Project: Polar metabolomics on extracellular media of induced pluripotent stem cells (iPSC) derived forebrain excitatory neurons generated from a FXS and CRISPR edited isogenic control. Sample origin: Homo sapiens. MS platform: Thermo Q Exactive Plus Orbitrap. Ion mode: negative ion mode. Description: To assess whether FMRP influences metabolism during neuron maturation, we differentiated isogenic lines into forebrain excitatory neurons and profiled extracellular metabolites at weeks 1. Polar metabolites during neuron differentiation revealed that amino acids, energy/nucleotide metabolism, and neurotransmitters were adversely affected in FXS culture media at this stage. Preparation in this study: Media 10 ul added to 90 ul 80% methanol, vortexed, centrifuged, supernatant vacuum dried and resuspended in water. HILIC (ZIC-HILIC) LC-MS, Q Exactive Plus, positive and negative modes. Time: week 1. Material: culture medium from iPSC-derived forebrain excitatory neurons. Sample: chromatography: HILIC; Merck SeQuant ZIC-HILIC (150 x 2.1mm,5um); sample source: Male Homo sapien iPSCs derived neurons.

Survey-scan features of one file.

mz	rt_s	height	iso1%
124.014	281	6.1e4	-
176.065	281	5.4e4	-
170.071	281	4.8e4	-
139.061	281	4.7e4	-
149.071	281	4.2e4	-
93.027	281	4.1e4	-
211.081	281	3.2e4	-
117.020	283	2.3e5	-
84.950	283	9.6e4	-
106.036	283	6.9e4	-
168.041	283	5.2e4	-
74.992	283	4.5e4	-
153.066	283	4.5e4	-
107.031	283	4.0e4	-
163.069	283	3.7e4	-
124.059	283	3.5e4	-
82.953	284	2.7e5	-
88.039	284	1.0e5	-
154.946	284	4.9e4	-
215.068	285	7.1e4	-
233.068	285	4.3e4	-
205.092	285	3.7e4	-
120.032	285	3.4e4	-
222.062	285	3.3e4	-
144.102	287	6.4e4	-
171.102	287	5.6e4	-
136.039	287	4.4e4	-
76.987	287	4.1e4	-
171.030	287	4.1e4	-
190.036	288	1.2e5	-
106.043	288	7.3e4	-
134.894	288	4.8e4	-
310.029	288	4.2e4	-
281.100	288	3.4e4	-
235.083	288	3.2e4	-
140.071	290	8.6e4	-
181.051	290	8.0e4	-
71.012	290	5.8e4	-
185.154	290	3.8e4	-
248.115	290	3.4e4	-
203.076	290	3.3e4	-
135.970	291	1.2e5	-
130.050	291	7.1e4	-
417.102	291	6.4e4	-
257.104	291	3.2e4	-
117.020	293	2.2e5	-
178.061	293	1.8e5	-
137.046	293	1.5e5	-
201.089	293	1.4e5	-
154.061	293	1.2e5	-
217.073	293	1.1e5	-
190.061	293	1.1e5	-
220.084	293	1.0e5	-
246.100	293	9.0e4	-
139.006	293	8.6e4	-
195.067	293	8.5e4	-
168.077	293	7.5e4	-
186.066	293	7.1e4	-
186.041	293	7.1e4	-
137.071	293	6.8e4	-
187.098	293	6.8e4	-
139.061	293	6.7e4	-
155.045	293	6.4e4	-
241.120	293	6.3e4	-
192.088	293	6.1e4	-
204.052	293	5.6e4	-
112.003	293	5.5e4	-
216.052	293	5.2e4	-
188.065	293	5.2e4	-
229.109	293	5.0e4	-
124.014	293	4.8e4	-
112.014	293	4.7e4	-
236.079	293	4.3e4	-
252.089	293	4.3e4	-
228.053	293	4.2e4	-
285.111	293	4.2e4	-
228.100	293	3.3e4	-
353.115	293	4.8e4	-
391.126	294	1.1e5	-
160.070	294	1.0e5	-
101.023	294	8.8e4	-
215.057	294	6.2e4	-
211.097	294	6.0e4	-
184.097	294	5.7e4	-
121.003	294	5.2e4	-
124.039	294	5.2e4	-
232.120	294	4.3e4	-
167.045	294	4.1e4	-
248.054	294	4.1e4	-
235.134	294	3.8e4	-
270.100	294	3.5e4	-
513.186	294	6.1e4	-
306.058	295	2.0e5	-
152.001	295	1.6e5	-
221.154	295	8.1e4	-
281.036	295	7.6e4	-
312.172	295	5.8e4	-
457.271	295	5.0e4	-
163.051	295	4.9e4	-
376.163	295	4.1e4	-
339.145	295	3.4e4	-
367.128	295	3.3e4	-
323.137	295	3.3e4	-
233.104	295	3.3e4	-
340.203	295	3.2e4	-
295.119	296	3.3e4	-
279.039	297	2.4e5	-
118.065	297	1.3e5	-
387.066	297	9.2e4	18
141.020	297	8.5e4	-
205.061	297	8.3e4	-
152.071	297	8.3e4	-
103.998	297	6.7e4	-
229.072	297	6.7e4	-
115.920	297	5.8e4	-
386.074	297	5.4e4	-
156.066	297	5.2e4	-
308.127	297	4.6e4	-
255.088	297	4.3e4	-
283.120	297	4.1e4	-
271.119	297	3.7e4	-
299.114	297	3.2e4	-
222.030	297	7.6e4	-
283.138	297	5.4e4	-
516.199	297	3.7e4	41
683.268	297	3.2e4	42
538.194	298	1.7e5	30
72.008	298	1.5e5	-
186.092	298	1.1e5	-
205.092	298	7.5e4	-
170.081	298	6.6e4	-
243.088	298	6.6e4	-
550.150	298	6.4e4	-
401.133	298	6.2e4	-
132.867	298	5.8e4	-
206.068	298	5.8e4	-
163.112	298	5.3e4	-
562.221	298	4.6e4	22
369.131	298	4.1e4	25
223.108	298	4.0e4	-
578.187	298	3.9e4	-
236.124	298	3.8e4	-
356.159	298	3.7e4	-
246.057	298	3.5e4	-
277.185	298	3.5e4	-
239.997	298	3.3e4	-
385.071	299	2.1e5	-
551.150	299	4.1e4	-
451.134	299	3.5e4	-
375.160	300	2.1e5	-
133.065	300	1.2e5	-
389.121	300	9.1e4	15
123.030	300	8.8e4	-
238.002	300	8.6e4	-
100.932	300	8.0e4	-
92.032	300	7.5e4	-
100.998	300	7.0e4	-
133.991	300	7.0e4	-
222.062	300	6.1e4	-
253.131	300	5.6e4	-
269.104	300	5.3e4	-
231.052	300	4.5e4	-
253.145	300	4.0e4	-
234.063	300	3.6e4	-
221.068	300	3.6e4	-
298.106	300	3.5e4	-
268.120	300	3.3e4	-
410.158	300	3.2e4	-
311.114	300	4.0e4	-
162.055	301	1.6e5	-
146.060	301	1.0e5	-
265.148	301	7.6e4	-
166.017	301	7.4e4	-
244.066	301	6.4e4	-
230.093	301	6.4e4	-
151.039	301	5.9e4	-
96.044	301	5.4e4	-
155.045	301	4.8e4	-
97.162	301	4.7e4	-
94.037	301	4.1e4	-
124.039	301	4.0e4	-
262.095	301	3.6e4	-
221.093	301	3.5e4	-
164.138	303	2.0e5	-
338.037	303	2.0e5	-
72.008	303	9.4e4	-
202.108	303	7.2e4	-
281.151	303	5.5e4	-
294.179	303	5.5e4	-
150.041	303	4.5e4	-
179.093	303	3.6e4	-
280.042	303	3.3e4	-
165.018	304	8.5e4	-
171.102	304	7.2e4	-
136.990	304	5.1e4	-
310.108	304	4.7e4	-
137.939	304	4.4e4	-
267.066	305	1.0e5	6
144.019	305	8.2e4	-
106.036	305	5.9e4	-
